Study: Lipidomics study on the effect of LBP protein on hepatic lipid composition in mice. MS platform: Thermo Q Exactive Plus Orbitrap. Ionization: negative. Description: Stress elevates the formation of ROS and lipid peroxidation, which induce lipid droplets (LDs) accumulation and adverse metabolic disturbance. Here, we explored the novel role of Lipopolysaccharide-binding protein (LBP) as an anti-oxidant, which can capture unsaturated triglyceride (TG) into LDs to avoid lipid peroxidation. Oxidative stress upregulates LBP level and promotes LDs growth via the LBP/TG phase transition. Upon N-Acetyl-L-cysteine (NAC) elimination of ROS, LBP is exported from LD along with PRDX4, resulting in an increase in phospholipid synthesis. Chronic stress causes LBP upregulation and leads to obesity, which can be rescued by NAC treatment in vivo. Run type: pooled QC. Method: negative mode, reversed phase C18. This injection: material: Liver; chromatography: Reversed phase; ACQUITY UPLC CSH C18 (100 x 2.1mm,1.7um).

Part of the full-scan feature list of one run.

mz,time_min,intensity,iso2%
836.5818,9.15,1.1e6,-
814.4331,9.15,6.8e5,-
1472.0729,9.15,6.0e5,40
714.8555,9.15,5.5e5,-
715.4521,9.15,5.5e5,-
279.2328,9.15,4.2e5,-
901.4409,9.15,2.9e5,-
216.9967,9.15,1.7e5,-
231.9313,9.17,9.6e5,-
600.5220,9.17,7.5e5,-
1510.0875,9.17,6.8e5,-
574.5329,9.17,4.3e5,-
1521.0637,9.17,1.6e5,-
1492.0391,9.19,7.1e5,-
1239.0079,9.19,3.0e5,-
210.1444,9.19,2.7e5,-
1426.8407,9.19,2.7e5,-
855.5601,9.19,2.6e5,-
390.8704,9.19,1.7e5,-
558.4662,9.22,6.9e5,-
786.5292,9.22,6.9e5,-
585.4858,9.22,5.2e5,-
1518.0546,9.22,4.4e5,-
522.4897,9.22,4.2e5,-
636.4821,9.22,4.2e5,-
1488.0446,9.22,3.9e5,60
1536.1014,9.22,3.6e5,-
682.4729,9.22,2.5e5,-
1513.1006,9.22,1.8e5,-
311.2227,9.22,1.4e5,-
232.9314,9.22,9.4e4,-
1456.0382,9.24,1.2e6,45
1514.0576,9.24,3.9e5,-
491.3595,9.24,1.1e5,-
840.4510,9.26,4.8e5,-
1508.0656,9.26,1.9e5,-
851.6273,9.28,2.2e5,-
362.8753,9.28,1.8e5,-
1509.1028,9.28,1.2e5,-
763.5727,9.28,9.5e4,-
813.5452,9.31,2.7e5,-
682.5444,9.31,7.9e4,-
598.5060,9.33,1.4e6,-
799.5494,9.33,1.2e6,-
786.5662,9.33,9.8e5,-
588.4774,9.33,4.4e5,-
552.5003,9.33,2.8e5,-
825.5649,9.33,2.7e5,-
1478.8746,9.33,2.7e5,-
615.4974,9.33,2.5e5,-
824.5463,9.33,2.4e5,-
870.5484,9.33,2.1e5,-
666.4930,9.33,2.0e5,-
755.5389,9.33,1.6e5,-
832.5116,9.35,9.1e5,-
703.4975,9.35,3.7e5,-
837.5464,9.35,3.4e5,-
1530.0558,9.35,2.9e5,-
864.4493,9.35,2.7e5,-
747.5638,9.35,1.7e5,-
208.0645,9.35,1.4e5,-
830.4969,9.35,1.1e5,-
1534.1134,9.35,8.9e4,-
913.5831,9.37,1.1e6,-
884.5652,9.37,4.9e5,-
798.5453,9.37,4.5e5,-
1537.1064,9.37,4.1e5,-
204.1442,9.37,3.1e5,-
204.3951,9.37,1.6e5,-
216.0067,9.37,8.9e4,-
864.6137,9.39,4.9e5,-
582.5115,9.39,2.0e5,-
594.5116,9.39,1.7e5,-
201.1128,9.39,1.2e5,-
1598.1171,9.41,9.5e5,-
779.5667,9.41,7.7e5,-
1574.1189,9.41,5.7e5,46
1650.1709,9.41,4.8e5,-
702.5438,9.41,2.1e5,-
844.6008,9.41,1.5e5,-
219.6549,9.44,1.5e6,-
219.9056,9.44,8.0e5,-
868.5636,9.44,5.1e5,39
1688.1851,9.44,4.8e5,-
921.6004,9.44,2.3e5,-
895.5825,9.44,2.2e5,-
1636.1576,9.44,1.8e5,-
213.6486,9.44,1.1e5,-
1663.1718,9.46,2.9e5,-
702.5076,9.48,6.9e5,-
790.5032,9.50,6.1e5,-
1587.1197,9.50,5.6e5,-
822.4400,9.50,3.2e5,-
1582.1228,9.50,3.1e5,86
608.5267,9.50,2.6e5,-
1624.1246,9.50,2.5e5,-
703.5022,9.50,2.3e5,-
672.4987,9.50,1.4e5,-
614.5375,9.53,1.2e6,-
709.5058,9.53,7.2e5,-
